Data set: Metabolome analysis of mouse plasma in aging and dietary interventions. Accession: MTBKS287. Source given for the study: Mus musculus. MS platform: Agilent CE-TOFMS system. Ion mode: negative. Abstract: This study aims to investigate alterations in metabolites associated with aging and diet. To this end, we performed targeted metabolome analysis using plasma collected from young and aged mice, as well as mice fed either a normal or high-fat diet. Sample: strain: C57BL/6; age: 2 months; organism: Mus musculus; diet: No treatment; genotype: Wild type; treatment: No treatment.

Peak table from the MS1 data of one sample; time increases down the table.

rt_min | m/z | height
27.14 | 92.191 | 4.6e3
27.14 | 58.972 | 4.4e3
27.14 | 120.779 | 2.9e3
27.14 | 123.993 | 2.1e3
27.14 | 144.991 | 2.0e3
27.14 | 121.984 | 1.3e3
27.15 | 120.281 | 5.0e3
27.15 | 118.192 | 2.0e3
27.16 | 124.039 | 1.5e3
27.17 | 60.505 | 4.1e3
27.17 | 118.692 | 1.7e3
27.17 | 121.663 | 1.6e3
27.18 | 61.235 | 2.2e3
27.20 | 61.149 | 2.5e3
27.20 | 121.406 | 1.9e3
27.20 | 65.998 | 1.4e3
27.21 | 58.825 | 4.2e3
27.21 | 106.021 | 1.7e3
27.23 | 92.229 | 4.2e3
27.23 | 62.026 | 2.5e3
27.24 | 92.162 | 5.8e3
27.24 | 60.401 | 4.5e3
27.24 | 92.672 | 1.4e3
27.25 | 121.457 | 1.8e3
27.25 | 77.022 | 1.8e3
27.25 | 61.678 | 1.6e3
27.25 | 94.991 | 1.5e3
27.28 | 118.552 | 1.7e3
27.29 | 59.959 | 7.6e3
27.29 | 58.878 | 4.1e3
27.30 | 118.679 | 1.7e3
27.31 | 61.627 | 1.6e3
27.33 | 60.672 | 3.4e3
27.33 | 118.767 | 1.6e3
27.35 | 120.173 | 7.4e3
27.35 | 60.184 | 6.9e3
27.36 | 144.991 | 2.1e3
27.38 | 61.536 | 1.8e3
27.38 | 61.691 | 1.5e3
27.39 | 58.579 | 3.4e3
27.39 | 121.252 | 2.1e3
27.39 | 61.509 | 1.7e3
27.39 | 89.024 | 1.6e3
27.40 | 58.775 | 4.1e3
27.40 | 58.616 | 3.5e3
27.40 | 121.227 | 2.1e3
27.42 | 120.741 | 3.1e3
27.42 | 61.094 | 3.0e3
27.42 | 61.454 | 1.7e3
27.43 | 121.195 | 2.3e3
27.43 | 118.084 | 1.8e3
27.43 | 121.496 | 1.6e3
27.44 | 58.669 | 3.9e3
27.45 | 60.487 | 4.0e3
27.45 | 60.826 | 2.9e3
27.48 | 60.166 | 7.0e3
27.48 | 118.236 | 2.0e3
27.48 | 61.345 | 2.0e3
27.48 | 61.472 | 1.8e3
27.49 | 92.469 | 2.3e3
27.49 | 121.361 | 1.9e3
27.49 | 121.676 | 1.6e3
27.49 | 121.772 | 1.5e3
27.50 | 120.734 | 3.2e3
27.50 | 121.239 | 2.2e3
27.52 | 92.190 | 4.9e3
27.52 | 61.117 | 2.7e3
27.54 | 60.872 | 2.7e3
27.54 | 194.984 | 2.3e3
27.55 | 60.554 | 3.7e3
27.55 | 60.627 | 3.4e3
27.55 | 61.769 | 1.5e3
27.57 | 118.147 | 1.9e3
27.57 | 121.393 | 1.9e3
27.57 | 118.628 | 1.7e3
27.57 | 94.996 | 1.3e3
27.58 | 118.072 | 1.9e3
27.58 | 194.989 | 1.9e3
27.58 | 65.998 | 1.3e3
27.59 | 59.949 | 7.7e3
27.59 | 58.972 | 4.1e3
27.59 | 92.258 | 4.1e3
27.60 | 58.878 | 4.1e3
27.60 | 60.776 | 3.0e3
27.60 | 92.603 | 1.8e3
27.60 | 61.682 | 1.5e3
27.60 | 121.740 | 1.4e3
27.62 | 60.184 | 6.7e3
27.62 | 94.992 | 1.5e3
27.63 | 61.094 | 3.0e3
27.66 | 58.843 | 4.2e3
27.66 | 61.586 | 1.6e3
27.67 | 121.291 | 2.2e3
27.67 | 194.984 | 2.2e3
27.68 | 120.306 | 4.9e3
27.69 | 58.567 | 3.0e3
27.70 | 60.654 | 3.3e3
27.70 | 61.217 | 2.3e3
27.72 | 118.299 | 1.9e3
27.72 | 118.147 | 1.8e3
27.74 | 60.944 | 2.5e3
27.75 | 60.342 | 5.0e3
27.75 | 61.226 | 2.3e3
27.75 | 61.245 | 2.1e3
27.75 | 61.327 | 1.9e3
27.75 | 61.856 | 1.5e3
27.75 | 94.999 | 1.4e3
27.76 | 58.749 | 4.2e3
27.76 | 120.862 | 2.6e3
27.76 | 60.963 | 2.5e3
27.76 | 77.021 | 1.6e3
27.76 | 91.036 | 1.5e3
27.77 | 92.291 | 3.5e3
27.77 | 118.160 | 1.9e3
27.77 | 94.991 | 1.4e3
27.78 | 60.184 | 6.7e3
27.78 | 121.470 | 1.8e3
27.78 | 118.717 | 1.7e3
27.79 | 118.501 | 1.8e3
27.80 | 120.357 | 4.8e3
27.80 | 121.227 | 2.2e3
27.83 | 118.971 | 1.6e3
27.84 | 60.437 | 4.1e3
27.84 | 92.688 | 1.4e3
27.85 | 58.634 | 4.0e3
27.85 | 58.537 | 2.8e3
27.85 | 61.563 | 1.7e3
27.85 | 121.971 | 1.4e3
27.86 | 58.669 | 4.1e3
27.88 | 119.949 | 6.5e3
27.88 | 58.624 | 3.6e3
27.93 | 61.801 | 1.3e3
27.94 | 61.637 | 1.7e3
27.95 | 61.090 | 3.2e3
